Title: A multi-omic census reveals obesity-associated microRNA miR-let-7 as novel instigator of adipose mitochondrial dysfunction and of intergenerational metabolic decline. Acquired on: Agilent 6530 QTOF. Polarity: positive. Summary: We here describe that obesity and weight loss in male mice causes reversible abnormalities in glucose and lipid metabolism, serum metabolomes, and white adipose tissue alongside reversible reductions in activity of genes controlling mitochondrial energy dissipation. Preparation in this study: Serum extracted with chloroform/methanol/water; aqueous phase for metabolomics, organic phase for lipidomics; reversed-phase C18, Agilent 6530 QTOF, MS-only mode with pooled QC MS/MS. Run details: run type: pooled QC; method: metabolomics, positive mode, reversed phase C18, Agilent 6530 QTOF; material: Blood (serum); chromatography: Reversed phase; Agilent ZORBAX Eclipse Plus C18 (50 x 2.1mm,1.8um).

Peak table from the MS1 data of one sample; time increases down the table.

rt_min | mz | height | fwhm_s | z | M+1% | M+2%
7.48 | 271.153 | 1.1e3 | 21 | - | - | -
7.48 | 516.348 | 1.1e3 | 3 | - | - | -
7.48 | 341.354 | 1.0e3 | 10 | - | - | -
7.48 | 426.310 | 8.8e2 | 2 | - | - | -
7.48 | 407.218 | 8.3e2 | 4 | - | - | -
7.48 | 699.407 | 2.1e3 | 4 | - | - | -
7.48 | 502.369 | 1.2e3 | 3 | - | - | -
7.48 | 147.079 | 1.2e3 | 9 | - | - | -
7.48 | 747.527 | 8.1e2 | 3 | - | - | -
7.48 | 392.285 | 6.1e2 | 3 | - | - | -
7.49 | 261.134 | 1.7e3 | 6 | - | - | -
7.49 | 477.281 | 1.4e3 | 3 | - | - | -
7.49 | 352.336 | 1.1e3 | 11 | - | - | -
7.49 | 332.329 | 8.4e2 | 14 | - | - | -
7.49 | 481.232 | 7.1e2 | 3 | - | - | -
7.49 | 983.712 | 6.7e2 | 12 | - | - | -
7.49 | 472.325 | 1.8e3 | 4 | - | - | -
7.49 | 655.380 | 1.3e3 | 6 | 1 | 58 | -
7.49 | 239.151 | 8.2e2 | 5 | - | - | -
7.49 | 80.948 | 8.1e2 | 9 | - | - | -
7.49 | 359.205 | 6.4e2 | 4 | - | - | -
7.49 | 999.692 | 5.8e2 | 6 | - | - | -
7.50 | 703.511 | 1.1e3 | 8 | - | - | -
7.50 | 685.436 | 9.0e2 | 6 | - | - | -
7.50 | 381.186 | 5.8e2 | 5 | - | - | -
7.51 | 341.283 | 2.1e3 | 8 | 1 | 35 | -
7.51 | 361.221 | 1.4e3 | 6 | - | - | -
7.51 | 273.167 | 1.1e3 | 10 | - | - | -
7.51 | 430.918 | 9.6e2 | 7 | - | - | -
7.51 | 352.899 | 7.5e2 | 5 | - | - | -
7.51 | 162.908 | 6.7e2 | 10 | - | - | -
7.51 | 700.419 | 6.6e2 | 7 | - | - | -
7.51 | 405.298 | 1.4e3 | 6 | - | - | -
7.51 | 124.089 | 1.0e3 | 3 | - | - | -
7.51 | 448.339 | 1.0e3 | 2 | - | - | -
7.51 | 407.205 | 1.0e3 | 11 | - | - | -
7.51 | 136.054 | 1.0e3 | 1 | - | - | -
7.51 | 997.691 | 7.5e2 | 10 | - | - | -
7.51 | 1037.659 | 6.4e2 | 5 | - | - | -
7.52 | 595.381 | 3.0e3 | 3 | 1 | 39 | -
7.52 | 895.489 | 1.8e3 | 8 | - | - | -
7.52 | 458.276 | 1.5e3 | 5 | - | - | -
7.52 | 611.357 | 1.3e3 | 3 | - | - | -
7.52 | 523.343 | 8.1e2 | 2 | - | - | -
7.52 | 498.901 | 7.9e2 | 14 | - | - | -
7.52 | 1041.618 | 7.5e2 | 3 | - | - | -
7.52 | 104.958 | 6.9e2 | 16 | - | - | -
7.52 | 726.022 | 6.5e2 | 4 | - | - | -
7.52 | 855.583 | 6.5e2 | 4 | - | - | -
7.52 | 634.873 | 6.2e2 | 9 | - | - | -
7.52 | 145.078 | 2.4e3 | 5 | - | - | -
7.52 | 323.126 | 2.1e3 | 3 | - | - | -
7.52 | 901.435 | 1.5e3 | 8 | - | - | -
7.52 | 455.308 | 1.4e3 | 5 | - | - | -
7.52 | 429.307 | 1.4e3 | 5 | - | - | -
7.52 | 500.361 | 8.2e2 | 3 | - | - | -
7.52 | 588.850 | 7.8e2 | 4 | - | - | -
7.52 | 487.175 | 6.4e2 | 11 | - | - | -
7.53 | 323.123 | 2.3e3 | 3 | - | - | -
7.53 | 428.300 | 2.1e3 | 3 | - | - | -
7.53 | 915.414 | 2.1e3 | 4 | - | - | -
7.53 | 1036.644 | 1.0e3 | 6 | - | - | -
7.53 | 567.330 | 9.4e2 | 4 | - | - | -
7.53 | 586.390 | 8.6e2 | 3 | - | - | -
7.53 | 772.506 | 7.3e2 | 4 | - | - | -
7.53 | 421.544 | 6.4e2 | 3 | - | - | -
7.53 | 551.356 | 2.9e3 | 4 | 1 | 42 | -
7.53 | 480.237 | 1.8e3 | 24 | - | - | -
7.53 | 391.279 | 1.5e3 | 9 | - | - | -
7.53 | 436.261 | 6.7e2 | 2 | - | - | -
7.53 | 335.218 | 6.3e2 | 2 | - | - | -
7.54 | 257.303 | 1.4e3 | 7 | - | - | -
7.54 | 294.939 | 1.1e3 | 13 | - | - | -
7.54 | 171.069 | 6.6e2 | 5 | - | - | -
7.54 | 104.039 | 6.4e2 | 12 | - | - | -
7.54 | 479.277 | 1.2e3 | 3 | - | - | -
7.54 | 178.122 | 1.2e3 | 26 | - | - | -
7.54 | 328.380 | 7.6e2 | 4 | - | - | -
7.54 | 284.332 | 6.8e2 | 2 | - | - | -
7.54 | 215.127 | 6.6e2 | 7 | - | - | -
7.55 | 415.317 | 2.0e3 | 4 | - | - | -
7.55 | 455.301 | 1.3e3 | 4 | 1 | 40 | -
7.55 | 397.289 | 1.1e3 | 2 | - | - | -
7.55 | 384.276 | 1.0e3 | 3 | - | - | -
7.55 | 304.298 | 9.8e2 | 3 | - | - | -
7.55 | 102.211 | 9.3e2 | 6 | - | - | -
7.55 | 472.316 | 7.0e2 | 3 | - | - | -
7.55 | 332.209 | 7.0e2 | 8 | - | - | -
7.55 | 969.726 | 5.8e2 | 10 | - | - | -
7.55 | 459.339 | 2.0e3 | 3 | - | - | -
7.55 | 371.289 | 1.6e3 | 3 | - | - | -
7.55 | 343.374 | 7.2e2 | 1 | - | - | -
7.55 | 694.143 | 7.1e2 | 7 | - | - | -
7.55 | 885.436 | 6.0e2 | 6 | - | - | -
7.55 | 518.328 | 5.8e2 | 4 | - | - | -
7.56 | 227.126 | 2.8e3 | 29 | - | - | -
7.56 | 327.248 | 1.4e3 | 3 | - | - | -
7.56 | 435.247 | 1.2e3 | 2 | - | - | -
7.56 | 380.338 | 9.2e2 | 3 | - | - | -
7.56 | 336.311 | 8.1e2 | 9 | - | - | -
